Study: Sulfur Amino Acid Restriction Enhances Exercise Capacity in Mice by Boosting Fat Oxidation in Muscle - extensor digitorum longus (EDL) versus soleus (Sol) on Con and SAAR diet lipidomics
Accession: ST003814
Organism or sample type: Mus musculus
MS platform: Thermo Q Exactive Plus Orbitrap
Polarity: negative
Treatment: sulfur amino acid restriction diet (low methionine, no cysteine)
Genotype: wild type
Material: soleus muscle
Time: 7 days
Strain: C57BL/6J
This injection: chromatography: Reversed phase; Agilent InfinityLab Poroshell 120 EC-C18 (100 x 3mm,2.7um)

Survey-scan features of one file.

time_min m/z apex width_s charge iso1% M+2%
6.98 527.323 1.3e5 36 - - -
6.98 343.192 1.2e5 14 - - -
6.98 308.159 1.2e5 15 - - -
6.98 501.206 1.2e5 13 - - -
7.00 365.234 2.1e5 57 - - -
7.00 336.190 1.0e5 13 - - -
7.03 321.132 4.5e5 10 - - -
7.03 307.192 3.2e5 69 - - -
7.03 454.018 1.7e5 20 - - -
7.03 456.014 1.4e5 21 - - -
7.05 441.286 4.2e5 24 1 23 -
7.05 495.260 1.5e5 7 - - -
7.10 381.265 2.4e5 73 - - -
7.10 339.145 1.5e5 31 - - -
7.10 409.260 1.4e5 35 - - -
7.10 280.164 1.3e5 21 - - -
7.10 835.431 1.3e5 14 - - -
7.10 703.354 8.7e4 14 - - -
7.12 389.161 2.4e5 10 - - -
7.12 261.113 2.2e5 13 - - -
7.12 331.249 2.2e5 17 - - -
7.12 317.176 1.9e5 46 - - -
7.12 535.343 1.3e5 17 - - -
7.12 494.069 1.2e5 10 - - -
7.12 594.277 1.0e5 8 - - -
7.14 500.058 5.0e5 13 1 27 -
7.14 399.276 3.3e5 45 - - -
7.14 235.171 3.2e5 20 - - -
7.14 431.221 3.2e5 8 1 31 -
7.14 397.260 3.1e5 53 1 34 -
7.14 309.154 2.7e5 11 - - -
7.14 329.153 2.7e5 18 - - -
7.14 347.244 2.4e5 15 - - -
7.14 283.138 2.3e5 15 - - -
7.14 671.454 1.9e5 6 - - -
7.14 343.155 1.8e5 21 - - -
7.14 287.129 1.6e5 10 - - -
7.14 211.053 1.5e5 8 - - -
7.14 535.311 1.4e5 29 - - -
7.14 207.175 1.4e5 10 - - -
